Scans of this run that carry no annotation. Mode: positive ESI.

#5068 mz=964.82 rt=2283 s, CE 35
595.56=85, 644.52=30, 708.82=27, 919.27=100.

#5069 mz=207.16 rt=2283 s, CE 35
88.89=30, 100.94=3, 106.94=4, 118.95=2, 122.71=3, 133.06=49, 137.11=2, 144.97=32, 150.96=100, 161.02=2, 165.00=2, 165.90=3, 179.11=4, 189.07=19.

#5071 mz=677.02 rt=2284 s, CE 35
337.35=10, 459.45=9, 503.50=19, 547.41=11, 569.69=8, 583.54=26, 589.41=41, 591.57=13, 631.35=34, 632.81=35, 635.85=68, 640.64=13, 645.75=100, 651.26=19, 658.12=55, 658.93=48.

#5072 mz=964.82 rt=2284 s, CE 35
510.48=33, 711.62=56, 767.01=100, 919.63=28, 928.14=58, 946.13=28, 946.83=47.

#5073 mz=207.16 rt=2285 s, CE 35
88.95=25, 107.06=3, 118.88=2, 132.88=51, 145.01=37, 150.98=100, 161.15=2, 165.04=5, 165.88=6, 179.12=3, 189.08=15.

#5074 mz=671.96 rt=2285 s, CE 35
265.22=38, 309.30=33, 324.33=14, 369.07=14, 371.19=100, 415.14=36, 455.12=67, 473.16=55, 546.89=22, 567.29=91, 625.78=27, 626.80=20, 628.87=47, 633.85=16, 635.61=25, 636.28=38, 651.32=20, 654.30=45, 655.45=31.

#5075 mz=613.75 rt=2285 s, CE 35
254.11=50, 281.37=33, 295.03=43, 305.28=39, 307.47=100, 322.35=16, 326.48=24, 349.46=31, 397.31=30, 413.99=16, 415.43=17, 455.09=25, 473.16=34, 524.09=12, 524.83=31, 525.72=12, 534.86=37, 541.89=13, 565.66=13, 567.33=62, 568.44=34, 569.11=30, 572.79=15, 575.86=10, 585.04=18, 590.55=15, 594.96=16, 596.26=37.

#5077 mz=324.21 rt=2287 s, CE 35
212.02=3, 268.13=100.

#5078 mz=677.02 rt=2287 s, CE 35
265.21=44, 283.38=45, 308.50=19, 352.62=46, 382.73=9, 421.23=29, 515.97=16, 522.32=100, 533.07=47, 564.11=35, 568.79=44, 611.47=38, 631.66=23, 632.43=28, 641.46=43, 652.90=30, 658.07=78, 658.99=91.

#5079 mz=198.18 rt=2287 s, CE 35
66.95=17, 68.86=40, 70.84=15, 71.89=17, 78.85=20, 80.87=53, 82.89=100, 84.94=14, 85.93=23, 92.94=44, 94.96=56, 95.88=7, 96.98=91, 99.94=31, 106.93=70, 109.02=14, 110.86=46, 114.02=34, 120.97=57, 122.85=6, 124.07=7, 125.01=21, 128.07=29, 135.04=14, 156.24=22, 157.04=12, 163.02=15, 180.10=22.

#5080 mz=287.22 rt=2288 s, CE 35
110.88=7, 123.02=13, 125.02=7, 135.00=6, 145.05=11, 149.06=18, 158.94=9, 162.94=17, 174.85=5, 177.12=7, 186.97=11, 199.10=20, 213.94=10, 222.90=18, 225.00=18, 227.00=21, 229.15=11, 231.35=8, 240.96=7, 242.06=10, 243.14=12, 245.25=24, 246.02=30, 250.96=13, 259.26=11, 269.16=100, 269.88=5, 271.00=8.

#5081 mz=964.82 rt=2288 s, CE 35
653.46=100, 669.35=22, 867.47=83, 954.55=40, 964.96=25.

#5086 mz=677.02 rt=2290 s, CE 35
336.04=41, 369.58=20, 412.25=25, 451.45=22, 532.74=16, 550.92=21, 593.69=56, 598.40=100, 604.94=80, 606.38=32, 622.44=66, 630.87=20, 635.79=64, 639.83=35, 658.14=93, 659.23=92, 677.40=16.

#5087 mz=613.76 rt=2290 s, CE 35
286.07=12, 305.23=29, 306.02=23, 307.03=100, 307.86=15, 309.34=21, 320.78=13, 349.25=61, 352.86=16, 353.58=7, 370.99=28, 415.39=9, 418.99=13, 439.00=6, 455.18=17, 471.44=8, 473.01=10, 481.17=17, 484.10=14, 520.99=13, 555.47=9, 556.94=15, 559.54=7, 567.82=20, 570.55=18, 577.40=43, 586.91=9, 595.71=38.

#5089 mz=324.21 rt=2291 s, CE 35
212.09=2, 268.13=100.

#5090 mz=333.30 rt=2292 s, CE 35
99.10=3, 112.92=3, 116.84=20, 122.88=6, 138.86=6, 140.74=12, 164.82=3, 167.15=2, 174.96=7, 177.07=7, 180.82=6, 184.21=6, 193.03=100, 198.87=27, 226.91=6, 255.08=8, 257.02=26, 260.99=2, 270.92=3, 276.81=3, 287.22=21, 288.98=3, 291.80=6, 297.54=5, 298.45=7, 305.24=3, 314.83=26, 333.49=4.

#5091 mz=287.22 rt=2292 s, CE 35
122.92=4, 125.05=6, 130.84=5, 136.90=8, 145.11=4, 149.07=19, 163.03=17, 173.03=4, 175.08=4, 186.92=5, 191.29=4, 199.04=13, 214.87=8, 217.04=4, 218.64=4, 224.95=22, 226.38=5, 227.07=5, 231.26=9, 241.14=17, 245.79=28, 251.25=4, 257.08=4, 259.06=8, 259.73=5, 269.13=100, 278.01=6, 278.72=5.

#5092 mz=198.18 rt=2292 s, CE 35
66.90=17, 68.86=31, 70.89=11, 71.93=20, 78.78=24, 80.88=46, 82.93=100, 84.87=10, 85.93=16, 92.93=41, 94.88=42, 96.26=8, 96.96=63, 99.90=24, 106.98=54, 109.05=10, 110.99=26, 113.82=18, 120.91=39, 124.99=22, 128.02=22, 134.99=8, 138.03=7, 139.04=8, 142.00=7, 156.10=14, 156.94=8, 180.02=13.

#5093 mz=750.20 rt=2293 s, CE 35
467.31=23, 541.47=11, 564.16=16, 611.44=38, 624.66=28, 678.47=15, 718.84=100, 719.80=62.

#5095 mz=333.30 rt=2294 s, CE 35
96.95=5, 114.98=4, 116.97=40, 134.73=6, 137.16=4, 138.88=23, 140.87=31, 151.09=7, 165.00=4, 167.04=6, 174.93=13, 193.01=100, 197.05=4, 198.74=48, 221.14=7, 229.19=7, 235.31=4, 255.07=5, 256.93=22, 270.22=12, 271.02=7, 287.24=37, 288.09=5, 291.88=6, 309.74=7, 315.03=49, 316.14=6, 333.42=8.

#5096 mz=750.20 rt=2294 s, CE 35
592.14=57, 644.61=48, 667.20=48, 688.27=26, 691.80=76, 705.00=22, 711.78=24, 713.70=29, 715.03=50, 750.55=100.

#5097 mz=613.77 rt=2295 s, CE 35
176.88=26, 220.82=12, 237.07=13, 266.78=9, 285.15=12, 305.52=22, 307.22=100, 354.05=24, 357.23=17, 358.30=26, 359.05=33, 396.96=50, 415.38=35, 454.78=17, 463.04=16, 473.03=100, 479.26=17, 482.01=13, 514.87=43, 516.11=57, 519.55=32, 524.01=32, 552.64=11, 569.93=24, 572.44=16, 577.61=36, 585.90=40, 595.87=17.

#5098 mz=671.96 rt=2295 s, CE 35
256.68=18, 267.34=29, 307.49=39, 325.47=13, 365.54=26, 415.47=65, 463.52=10, 514.00=19, 525.53=28, 531.24=18, 613.53=83, 620.35=25, 625.58=61, 630.30=19, 642.92=19, 653.32=100, 654.16=100, 657.22=41.

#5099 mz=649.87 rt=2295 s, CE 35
327.35=21, 383.62=37, 490.81=14, 523.16=39, 549.94=22, 561.79=39, 605.09=28, 631.91=98, 637.32=27, 641.21=100, 649.94=70.

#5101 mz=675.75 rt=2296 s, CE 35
322.39=24, 353.44=64, 384.14=25, 459.17=30, 535.08=38, 542.87=28, 544.82=28, 576.94=20, 589.01=48, 613.58=24, 622.12=18, 630.09=88, 634.62=24, 635.26=88, 640.39=22, 654.83=43, 656.81=91, 657.90=100, 671.39=20, 675.63=46.

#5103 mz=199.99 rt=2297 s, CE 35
82.80=4, 96.98=2, 97.92=2, 108.01=2, 158.88=100, 181.95=5.

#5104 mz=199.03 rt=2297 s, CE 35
66.84=12, 68.91=30, 70.77=12, 71.85=14, 78.89=11, 80.85=37, 82.03=11, 82.94=61, 92.89=26, 94.98=47, 96.73=59, 99.94=14, 106.92=35, 108.92=15, 110.24=13, 110.99=58, 113.94=12, 120.84=31, 121.99=9, 124.98=16, 127.91=18, 138.96=12, 140.93=11, 157.38=23, 158.01=100, 163.09=17, 170.99=10, 180.98=43.

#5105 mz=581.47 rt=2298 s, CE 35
227.10=18, 237.23=19, 255.17=11, 279.30=11, 323.11=10, 357.26=28, 371.00=9, 463.21=16, 526.18=9, 535.12=19, 537.67=56, 539.60=37, 545.86=50, 557.56=9, 558.97=57, 563.02=100, 564.42=23, 566.32=49, 571.80=67, 581.74=11.

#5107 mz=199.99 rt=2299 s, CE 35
97.94=2, 158.79=100, 181.89=5.

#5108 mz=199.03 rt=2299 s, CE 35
66.92=24, 68.96=27, 71.83=18, 78.90=16, 80.92=40, 82.28=14, 82.92=43, 84.07=22, 85.95=17, 92.90=30, 94.88=39, 96.95=58, 99.89=16, 106.96=33, 109.08=19, 111.00=63, 114.01=19, 120.94=38, 123.05=10, 125.02=16, 127.97=17, 140.87=12, 155.97=10, 157.20=17, 157.96=100, 163.08=29, 170.99=17, 180.99=56.

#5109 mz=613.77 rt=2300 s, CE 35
175.06=16, 241.80=20, 256.02=10, 279.96=36, 300.89=10, 306.47=8, 307.30=39, 316.80=17, 374.09=11, 394.39=9, 397.03=29, 411.05=10, 412.33=29, 420.98=7, 455.24=100, 473.16=12, 491.78=18, 552.58=10, 567.80=35, 568.57=13, 569.28=9, 569.94=28, 572.51=26, 576.34=23, 577.89=46, 595.71=55, 596.46=42, 613.57=17.

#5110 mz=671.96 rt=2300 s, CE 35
253.85=12, 287.98=7, 345.39=30, 348.70=11, 353.42=6, 397.34=8, 415.25=8, 455.23=15, 473.46=9, 493.78=17, 512.91=12, 525.12=8, 567.40=11, 585.65=31, 600.08=6, 601.98=8, 607.74=22, 608.67=10, 614.56=100, 633.84=45, 653.27=23, 654.72=47, 671.71=39.

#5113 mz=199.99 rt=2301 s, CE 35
97.96=3, 107.88=2, 112.03=3, 158.90=100, 181.91=6.

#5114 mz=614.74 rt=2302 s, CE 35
221.24=33, 279.06=34, 307.42=12, 308.03=67, 310.22=9, 333.64=11, 341.51=20, 358.23=17, 367.21=22, 381.33=37, 397.00=16, 456.22=44, 496.78=24, 497.71=46, 498.31=28, 560.33=14, 567.04=71, 568.02=53, 578.41=76, 586.69=35, 593.26=43, 595.64=33, 597.07=100, 604.44=11, 606.68=18.

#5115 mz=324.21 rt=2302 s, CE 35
212.08=2, 268.18=35, 269.21=100, 307.13=5, 308.34=3.

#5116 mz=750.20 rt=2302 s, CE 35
309.56=25, 446.17=100, 551.40=15, 579.31=36, 654.79=19, 660.38=46, 681.61=48, 688.84=36, 703.46=65, 705.64=96, 708.65=84, 720.76=46, 729.69=33, 732.02=77, 749.84=32, 750.50=30.

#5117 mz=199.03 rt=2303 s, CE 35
66.86=21, 68.93=34, 71.85=22, 78.93=12, 80.74=43, 82.88=66, 83.92=20, 85.88=13, 92.95=28, 94.95=27, 96.97=46, 97.98=13, 99.96=21, 107.03=31, 110.85=100, 111.90=13, 113.95=26, 121.00=42, 125.03=14, 127.95=20, 135.11=13, 138.98=14, 157.37=22, 157.99=60, 163.08=12, 171.02=14, 180.27=16, 181.16=34.

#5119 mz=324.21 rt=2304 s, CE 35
213.13=3, 268.10=33, 269.13=100, 307.23=2, 308.28=3.

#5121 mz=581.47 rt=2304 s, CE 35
226.28=10, 234.95=20, 257.17=20, 265.32=41, 314.59=14, 365.31=27, 367.42=18, 388.79=47, 449.54=47, 475.06=55, 489.91=18, 500.37=29, 504.37=25, 516.76=21, 524.47=37, 534.74=11, 544.73=18, 545.68=50, 546.71=27, 549.57=22, 551.13=21, 562.86=100, 563.63=16, 571.61=42.

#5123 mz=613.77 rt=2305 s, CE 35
221.22=22, 259.16=14, 305.61=100, 306.52=24, 307.57=61, 308.27=11, 349.54=47, 351.38=33, 353.14=12, 414.87=11, 439.52=12, 471.73=46, 473.30=31, 476.07=28, 525.81=17, 532.50=26, 547.93=12, 550.55=13, 551.35=31, 554.86=25, 557.90=19, 559.66=19, 568.52=36, 572.39=31, 590.60=13, 595.16=54, 596.12=22, 613.64=21.

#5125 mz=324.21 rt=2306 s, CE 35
213.09=2, 268.20=33, 269.12=100, 307.02=5, 308.24=2.

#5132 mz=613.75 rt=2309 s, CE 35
218.66=15, 221.30=22, 267.22=17, 278.89=31, 281.18=24, 305.58=50, 306.79=11, 307.45=100, 308.50=39, 349.25=44, 351.36=17, 371.45=12, 397.46=9, 399.59=11, 415.43=18, 454.77=72, 467.52=35, 483.70=12, 524.04=7, 550.45=11, 567.57=25, 569.39=12, 577.68=47, 595.65=21, 596.64=75, 599.67=20, 605.81=40, 613.51=11.

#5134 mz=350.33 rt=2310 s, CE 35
107.82=4, 111.05=8, 121.18=8, 142.08=5, 164.95=21, 169.27=8, 171.10=5, 175.18=10, 191.88=6, 208.94=12, 210.05=9, 215.23=9, 221.03=5, 269.23=26, 287.02=45, 296.99=8, 301.43=5, 305.12=100, 308.95=26, 314.95=5, 319.24=27, 322.32=10, 325.96=6, 330.04=6, 332.05=41, 333.02=79, 336.29=16, 350.02=10.

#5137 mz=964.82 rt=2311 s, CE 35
844.48=82, 929.27=100, 941.81=49, 957.59=47, 964.65=61.

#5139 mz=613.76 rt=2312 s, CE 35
177.06=19, 234.71=12, 305.48=19, 306.44=71, 307.40=48, 309.41=59, 315.24=18, 335.54=29, 344.05=44, 349.43=27, 358.33=22, 367.17=25, 396.91=14, 415.15=22, 427.43=20, 455.35=26, 473.26=100, 489.38=14, 517.71=16, 552.47=19, 567.69=42, 572.86=40, 585.39=48, 591.54=45, 595.90=57, 597.15=16, 611.83=12, 613.77=20.

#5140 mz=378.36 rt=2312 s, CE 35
192.99=9, 196.11=2, 198.64=2, 221.07=6, 228.25=3, 230.50=4, 235.12=3, 237.42=4, 256.66=4, 259.34=3, 288.95=5, 297.15=18, 315.06=7, 332.49=18, 333.20=100, 336.81=8, 347.26=2, 360.16=8, 361.08=25, 363.04=4, 369.75=6.

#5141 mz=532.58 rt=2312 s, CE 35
263.93=3, 280.49=10, 282.27=100, 283.32=3, 310.10=3, 353.81=3, 382.96=5, 403.17=3, 414.72=4, 419.77=12, 420.78=3, 439.24=5, 459.29=18, 469.21=6, 481.30=7, 487.39=10, 488.32=6, 491.59=4, 505.55=3, 513.90=10, 515.14=36, 523.41=6, 532.77=10.

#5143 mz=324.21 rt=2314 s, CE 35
212.10=2, 268.12=100.

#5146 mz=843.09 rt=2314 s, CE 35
321.26=14, 798.92=31, 806.71=100, 810.71=83, 811.77=57, 824.47=46, 825.21=57, 843.45=9.

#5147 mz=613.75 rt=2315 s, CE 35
177.12=13, 231.04=13, 305.51=4, 306.32=61, 307.32=100, 308.55=4, 309.46=12, 333.39=15, 349.65=10, 350.77=9, 356.24=7, 358.09=8, 382.97=4, 415.14=10, 427.63=4, 446.92=11, 455.26=18, 484.37=21, 487.95=14, 517.03=7, 525.00=8, 556.29=7, 558.55=6, 567.59=33, 570.68=12, 572.89=8, 596.33=14, 613.40=15.

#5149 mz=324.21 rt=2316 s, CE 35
212.07=4, 268.09=100.

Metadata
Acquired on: LTQ-FT (Thermo Fisher Scientific)
This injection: blank injection
Project: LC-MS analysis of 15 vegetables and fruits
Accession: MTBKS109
